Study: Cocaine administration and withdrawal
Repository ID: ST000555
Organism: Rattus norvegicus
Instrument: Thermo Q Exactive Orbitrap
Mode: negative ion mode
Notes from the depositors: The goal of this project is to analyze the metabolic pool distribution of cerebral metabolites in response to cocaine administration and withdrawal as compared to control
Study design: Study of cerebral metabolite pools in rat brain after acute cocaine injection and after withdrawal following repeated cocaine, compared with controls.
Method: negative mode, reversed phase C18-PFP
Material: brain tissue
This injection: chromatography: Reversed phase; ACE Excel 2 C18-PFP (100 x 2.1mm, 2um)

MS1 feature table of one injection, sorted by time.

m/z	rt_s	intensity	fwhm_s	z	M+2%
593.0	246	1.2e4	3	-	-
614.9	246	1.2e4	4	-	-
637.2	246	1.0e4	4	-	-
571.1	246	6.3e3	3	-	-
614.4	246	5.8e3	5	-	-
397.2	246	5.8e3	2	-	-
321.2	247	1.2e4	2	-	-
328.2	247	5.9e3	3	-	-
274.2	247	2.0e4	2	1	-
355.3	248	2.0e4	2	-	-
143.1	248	1.4e4	7	-	-
793.0	248	1.0e4	2	-	-
296.7	248	2.4e4	2	-	-
141.2	248	1.8e4	2	-	-
616.2	248	1.6e4	2	1	-
305.2	248	1.4e4	2	-	-
442.3	248	1.0e4	3	-	-
544.3	248	9.4e3	2	-	-
294.1	248	7.5e3	2	-	-
389.0	248	6.9e3	2	-	-
939.4	248	5.5e3	3	1	-
145.0	249	1.2e4	63	-	-
197.1	249	9.0e3	5	-	-
297.4	249	8.1e3	3	1	-
469.3	249	6.1e3	4	-	-
638.3	249	5.9e3	3	1	-
501.1	249	5.9e3	3	-	-
905.6	249	1.1e4	3	1	-
417.2	249	1.0e4	3	-	-
126.9	249	5.6e3	2	-	-
410.3	249	2.1e4	2	-	-
916.6	249	6.9e3	2	-	-
557.4	249	5.8e3	7	-	-
757.5	250	5.6e3	4	-	-
466.3	250	1.1e4	2	1	-
791.4	251	2.0e4	2	1	-
480.8	251	1.1e4	2	-	-
502.3	251	1.0e4	2	1	-
528.4	251	9.4e3	4	1	-
455.2	251	5.9e3	3	-	-
520.6	251	5.5e3	3	-	-
589.3	251	7.4e3	3	1	-
437.3	251	5.6e3	3	-	-
348.1	251	5.6e3	3	-	-
539.2	252	1.1e4	2	1	24
493.4	252	1.0e4	3	-	-
257.3	252	9.4e3	2	-	-
235.2	252	8.5e3	3	-	-
411.3	252	5.7e3	3	-	-
471.4	253	3.0e4	3	1	-
385.1	253	1.5e4	2	1	-
468.4	253	1.1e4	2	-	-
307.2	254	5.8e3	4	-	-
596.3	254	6.3e3	2	1	-
414.4	255	3.2e4	3	-	-
436.3	255	8.3e3	4	-	-
206.8	255	7.4e3	4	-	-
310.2	255	7.1e3	2	-	-
434.2	255	8.3e3	4	-	-
413.3	256	1.1e4	3	-	-
417.3	256	9.4e3	2	-	-
948.3	256	6.6e3	3	1	-
215.2	256	6.7e3	2	-	-
431.2	257	2.5e4	2	1	-
281.2	257	2.5e4	3	1	-
253.2	257	6.1e3	2	-	-
393.2	257	1.5e4	3	1	-
319.2	257	6.4e3	2	-	-
356.6	257	7.2e3	17	-	-
274.2	258	6.1e3	2	-	-
549.5	258	3.4e4	2	1	13
571.3	258	7.6e3	4	1	-
471.4	259	1.2e4	3	1	-
347.3	259	9.5e3	2	1	-
299.2	259	6.6e3	3	1	-
502.3	259	5.6e3	2	-	-
314.1	260	1.4e4	2	1	-
487.3	260	1.4e4	2	1	-
404.3	260	5.5e3	3	-	-
336.2	260	5.4e3	3	-	-
395.3	260	2.8e4	2	1	29
423.3	261	1.7e4	3	1	-
745.1	261	2.6e4	2	1	-
342.1	262	6.1e3	4	-	-
226.2	262	1.1e4	2	-	-
252.1	262	1.0e4	4	-	-
227.2	262	9.5e3	6	-	-
351.2	262	9.1e3	2	-	-
410.3	263	1.3e4	4	-	-
334.8	263	6.3e3	14	-	-
206.1	263	1.0e4	2	-	-
228.4	264	7.2e3	3	-	-
390.9	264	2.0e4	2	-	-
413.2	264	1.3e4	2	-	-
615.3	264	6.5e3	3	-	-
992.9	265	1.1e4	3	-	-
347.2	265	5.9e3	2	-	-
331.2	265	1.5e4	2	1	-
297.3	265	1.2e4	2	1	-
346.1	265	1.1e4	2	-	-
330.1	265	6.8e3	2	-	-
459.3	265	1.0e4	2	1	-
955.0	265	5.4e3	4	-	-
582.3	266	6.2e3	2	-	-
304.2	267	1.3e4	2	-	-
187.1	267	9.0e3	2	-	-
581.3	267	7.9e3	3	-	-
188.2	267	5.4e3	2	-	-
493.3	267	2.8e4	2	1	-
235.1	267	1.9e4	2	-	-
466.2	267	1.3e4	2	-	-
154.1	267	8.9e3	2	-	-
572.3	267	6.9e3	3	-	-
239.1	268	7.0e3	3	-	-
355.2	268	1.2e4	2	-	-
338.2	268	5.5e3	2	-	-
354.3	269	8.0e3	2	-	-
796.2	270	5.5e3	7	-	-
955.2	270	1.7e4	3	-	-
954.7	271	8.4e3	4	-	-
621.2	271	8.2e3	3	-	-
447.3	271	6.1e3	2	-	-
449.3	271	5.8e3	2	-	-
493.3	271	3.5e4	2	1	-
235.2	271	3.0e4	2	-	-
515.3	271	2.1e4	2	1	-
528.4	271	1.8e4	2	1	19
598.9	271	1.2e4	2	-	-
882.9	271	1.1e4	2	-	-
550.3	271	7.7e3	6	1	-
263.5	271	6.8e3	3	-	-
424.3	272	2.3e4	2	-	-
392.3	272	9.6e3	4	-	-
355.3	272	1.5e4	2	-	-
367.2	272	1.0e4	2	-	-
166.2	272	9.5e3	2	-	-
268.0	272	6.3e3	2	-	-
461.3	272	5.9e3	2	-	-
444.3	273	2.6e4	2	1	29
281.3	273	6.6e3	4	1	-
439.2	273	5.7e3	5	-	-
341.2	273	2.8e4	2	1	-
425.1	273	1.1e4	3	1	27
436.2	273	9.3e3	2	-	-
466.3	273	8.0e3	2	-	-
877.7	273	6.1e3	4	-	-
211.1	274	1.5e4	2	-	-
752.1	274	6.9e3	3	-	-
229.0	274	1.5e4	8	-	-
505.4	274	1.1e4	1	-	-
356.5	274	1.0e4	8	-	-
397.3	275	2.9e4	2	1	17
283.3	275	1.1e4	3	-	-
403.2	275	9.2e3	4	-	-
215.2	275	8.7e3	2	-	-
307.3	275	7.7e3	2	-	-
484.8	276	6.2e3	6	1	-
338.2	276	6.1e3	5	-	-
476.3	277	7.8e3	2	1	-
423.3	277	7.1e3	2	-	-
264.2	277	6.2e3	3	-	-
530.3	277	5.6e3	8	-	-
262.1	277	1.5e4	3	1	-
452.2	277	1.4e4	5	-	-
474.3	277	1.1e4	6	-	-
899.0	277	1.1e4	2	-	-
291.1	278	5.6e3	7	-	-
187.1	278	5.4e3	2	-	-
621.5	278	2.8e4	2	1	-
424.3	278	7.4e3	4	-	-
446.3	278	7.1e3	4	-	-
475.2	278	6.5e3	3	-	-
463.4	279	7.8e3	3	-	-
587.0	279	3.0e4	3	1	-
609.4	279	1.7e4	2	1	27
631.3	279	1.3e4	2	1	-
399.0	279	1.3e4	2	-	-
586.4	279	1.2e4	2	-	-
504.8	279	7.9e3	1	-	-
365.3	279	7.6e3	6	-	-
421.2	279	7.6e3	2	-	-
460.3	279	7.3e3	3	1	-
221.1	279	7.2e3	2	-	-
653.2	279	6.4e3	3	1	-
864.7	279	6.3e3	1	-	-
585.3	279	5.5e3	2	-	-
633.1	279	5.4e3	4	-	-
299.3	280	1.9e4	2	1	-
771.5	280	8.3e3	2	-	-
236.2	280	6.5e3	2	-	-
671.3	280	6.1e3	3	1	-
689.4	280	1.1e4	2	1	22
391.3	280	7.0e3	3	-	-
733.2	280	6.0e3	3	-	-
373.2	280	5.9e3	2	-	-
501.2	280	5.4e3	4	-	-
417.0	280	3.1e4	3	-	-
439.2	280	2.0e4	2	-	-
522.9	280	1.2e4	2	-	-
416.4	280	1.2e4	2	-	-
